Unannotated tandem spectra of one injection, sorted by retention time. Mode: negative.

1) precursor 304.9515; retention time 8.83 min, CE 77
ProductMz abundance
59.014 999
141.017 516

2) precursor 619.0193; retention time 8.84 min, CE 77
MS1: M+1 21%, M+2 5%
ProductMz abundance
127.001 600
141.017 999
209.005 75
223.020 87

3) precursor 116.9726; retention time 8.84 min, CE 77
ProductMz abundance
40.228 76
50.699 71
52.803 74
53.406 69
59.014 999
73.030 92
95.389 67

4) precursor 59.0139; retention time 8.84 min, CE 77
ProductMz abundance
59.014 999

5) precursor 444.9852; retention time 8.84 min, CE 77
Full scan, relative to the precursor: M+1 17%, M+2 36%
ProductMz abundance
59.014 229
116.973 999
141.017 89

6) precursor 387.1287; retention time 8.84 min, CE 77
ProductMz abundance
59.014 920
141.017 999

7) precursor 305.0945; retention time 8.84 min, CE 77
ProductMz abundance
59.014 999
141.017 535

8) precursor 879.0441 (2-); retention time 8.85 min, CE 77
ProductMz abundance
223.020 728
305.023 999
387.026 306

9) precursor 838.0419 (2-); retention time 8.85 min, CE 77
ProductMz abundance
150.671 92
220.733 91
223.020 896
305.024 999
387.024 525
469.030 115
589.644 101
1131.719 102

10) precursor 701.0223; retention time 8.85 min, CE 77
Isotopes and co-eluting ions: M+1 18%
ProductMz abundance
127.001 536
141.017 999
209.005 71
223.020 94
291.007 52
305.023 53

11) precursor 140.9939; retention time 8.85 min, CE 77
ProductMz abundance
59.014 999

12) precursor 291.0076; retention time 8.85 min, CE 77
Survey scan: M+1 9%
ProductMz abundance
50.021 166
59.014 999
60.017 324
127.002 319
130.961 211
141.017 195

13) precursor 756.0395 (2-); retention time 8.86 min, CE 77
ProductMz abundance
171.432 979
218.371 839
541.616 828
843.581 885
1190.878 999

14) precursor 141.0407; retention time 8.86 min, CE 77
ProductMz abundance
59.014 999

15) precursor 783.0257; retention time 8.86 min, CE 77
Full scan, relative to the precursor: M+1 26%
ProductMz abundance
127.001 442
141.017 999
209.005 63
223.020 125
291.007 74
305.022 86

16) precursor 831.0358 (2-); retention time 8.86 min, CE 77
ProductMz abundance
358.830 999
422.041 907
1470.965 940

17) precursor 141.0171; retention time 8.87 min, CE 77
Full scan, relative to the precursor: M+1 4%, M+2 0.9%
ProductMz abundance
59.014 999

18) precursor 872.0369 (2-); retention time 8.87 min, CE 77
ProductMz abundance
157.269 312
223.020 605
291.008 329
298.544 331
305.024 999
387.030 609
557.142 346

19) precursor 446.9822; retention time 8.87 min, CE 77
ProductMz abundance
59.014 675
72.102 55
116.972 77
118.970 591
141.017 94
201.025 999
314.147 52

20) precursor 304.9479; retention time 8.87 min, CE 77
ProductMz abundance
59.014 999
141.017 531

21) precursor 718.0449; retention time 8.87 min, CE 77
ProductMz abundance
110.005 43
141.017 999
142.021 379
143.021 226
143.992 62
144.025 79
177.997 43
223.020 74
269.707 41
269.887 42
305.025 53
320.224 45
562.604 43
686.302 45

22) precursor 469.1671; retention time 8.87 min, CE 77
ProductMz abundance
59.014 665
141.017 999

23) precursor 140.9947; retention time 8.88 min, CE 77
ProductMz abundance
59.014 999

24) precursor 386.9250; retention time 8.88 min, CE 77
ProductMz abundance
59.014 919
141.017 999

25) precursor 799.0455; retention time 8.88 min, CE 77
ProductMz abundance
141.017 999
142.021 146
143.021 173
223.021 115
305.023 66

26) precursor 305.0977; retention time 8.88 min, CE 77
ProductMz abundance
59.014 999
141.017 513

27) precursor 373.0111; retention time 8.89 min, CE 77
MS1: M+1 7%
ProductMz abundance
59.014 942
127.001 999
141.017 703

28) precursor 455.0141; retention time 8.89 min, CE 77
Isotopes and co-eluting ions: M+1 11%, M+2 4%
ProductMz abundance
59.014 999
127.001 841
141.017 849

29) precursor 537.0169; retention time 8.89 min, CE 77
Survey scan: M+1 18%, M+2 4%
ProductMz abundance
59.014 677
127.001 739
141.017 999
209.005 54
223.020 45

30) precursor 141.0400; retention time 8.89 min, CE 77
ProductMz abundance
59.014 999

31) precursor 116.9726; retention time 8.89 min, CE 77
ProductMz abundance
48.035 105
59.014 999
65.913 115
73.030 168
116.973 133

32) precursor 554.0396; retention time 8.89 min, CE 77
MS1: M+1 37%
ProductMz abundance
59.014 883
60.017 213
61.018 97
61.989 307
141.017 999
142.020 536
143.022 329
143.992 154
144.025 155
225.787 79
387.928 94
504.212 85

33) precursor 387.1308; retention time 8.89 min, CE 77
ProductMz abundance
59.014 838
141.017 999

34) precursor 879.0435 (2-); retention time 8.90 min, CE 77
ProductMz abundance
223.020 737
305.023 999
387.026 306

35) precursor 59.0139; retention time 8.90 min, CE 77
ProductMz abundance
52.441 341
59.014 999

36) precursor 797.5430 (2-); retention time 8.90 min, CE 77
ProductMz abundance
223.020 961
305.023 999
306.028 55
387.027 187

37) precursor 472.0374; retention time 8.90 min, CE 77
ProductMz abundance
59.014 999
60.017 217
61.018 237
61.989 323
70.087 100
80.936 94
95.111 92
141.017 548
142.021 280
143.022 186
144.025 101
374.461 89

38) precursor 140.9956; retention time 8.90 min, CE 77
ProductMz abundance
59.014 999

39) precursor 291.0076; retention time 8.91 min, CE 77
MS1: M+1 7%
ProductMz abundance
59.014 999
127.001 697
141.017 290

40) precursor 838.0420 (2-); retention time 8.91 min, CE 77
ProductMz abundance
223.020 754
305.023 999
324.595 185
387.028 512
405.683 192
554.879 177
595.095 206
611.133 162
622.984 198
927.468 205
1483.178 206

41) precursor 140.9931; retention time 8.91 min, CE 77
ProductMz abundance
59.014 999

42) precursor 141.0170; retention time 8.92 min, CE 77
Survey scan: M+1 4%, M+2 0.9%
ProductMz abundance
59.014 999

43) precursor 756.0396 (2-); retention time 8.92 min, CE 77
ProductMz abundance
162.253 953
184.501 885
214.290 910
253.222 999

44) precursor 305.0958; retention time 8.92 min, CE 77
ProductMz abundance
59.014 999
141.017 537

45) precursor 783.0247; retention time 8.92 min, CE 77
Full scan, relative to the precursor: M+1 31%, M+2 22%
ProductMz abundance
127.001 424
141.017 999
209.004 64
223.020 127
291.007 67
305.024 75

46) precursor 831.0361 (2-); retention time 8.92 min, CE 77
ProductMz abundance
162.148 725
174.051 969
305.026 999
1393.611 959

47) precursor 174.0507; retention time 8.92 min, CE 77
ProductMz abundance
59.014 91
92.048 999

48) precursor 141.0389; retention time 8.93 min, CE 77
ProductMz abundance
59.014 999

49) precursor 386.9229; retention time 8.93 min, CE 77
ProductMz abundance
59.014 939
141.017 999

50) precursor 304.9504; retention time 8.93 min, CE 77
ProductMz abundance
59.014 999
141.017 573

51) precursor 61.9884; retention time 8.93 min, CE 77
ProductMz abundance
44.304 14
45.994 74
47.674 13
55.472 14
61.988 999

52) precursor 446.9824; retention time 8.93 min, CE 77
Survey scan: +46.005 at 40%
ProductMz abundance
59.014 741
70.994 60
81.104 58
118.970 576
122.973 72
130.026 53
141.018 67
157.036 73
201.026 999

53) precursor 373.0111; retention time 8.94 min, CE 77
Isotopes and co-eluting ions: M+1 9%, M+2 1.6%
ProductMz abundance
59.014 999
127.001 765
141.017 603

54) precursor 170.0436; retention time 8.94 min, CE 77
ProductMz abundance
49.221 42
49.724 42
59.014 64
60.474 47
64.508 49
88.041 999
116.970 41

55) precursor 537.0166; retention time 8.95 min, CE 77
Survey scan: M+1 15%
ProductMz abundance
59.014 601
127.001 703
141.017 999
209.005 45
223.021 52

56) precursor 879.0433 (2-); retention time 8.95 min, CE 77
ProductMz abundance
223.020 783
305.023 999
387.026 301

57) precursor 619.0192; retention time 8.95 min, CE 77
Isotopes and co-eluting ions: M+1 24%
ProductMz abundance
127.001 627
141.017 999
209.005 63
223.020 64

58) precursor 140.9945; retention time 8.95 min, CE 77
ProductMz abundance
59.014 999

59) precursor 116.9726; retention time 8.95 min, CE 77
ProductMz abundance
59.014 999

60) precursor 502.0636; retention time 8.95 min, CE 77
ProductMz abundance
59.014 458
92.048 999
141.017 524
174.051 755
204.240 48
411.013 49
470.729 68

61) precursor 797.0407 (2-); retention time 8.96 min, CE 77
ProductMz abundance
223.020 823
305.023 999
387.026 186

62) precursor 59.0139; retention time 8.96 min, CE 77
ProductMz abundance
52.631 397
59.014 999

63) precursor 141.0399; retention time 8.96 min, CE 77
ProductMz abundance
59.014 999

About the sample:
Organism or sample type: Escherichia coli
Instrument: Thermo Orbitrap Exploris 240
Sample: material: bacterial cell pellet; dose: 4x MIC; time: 0 h; strain: clinical isolate
Dataset: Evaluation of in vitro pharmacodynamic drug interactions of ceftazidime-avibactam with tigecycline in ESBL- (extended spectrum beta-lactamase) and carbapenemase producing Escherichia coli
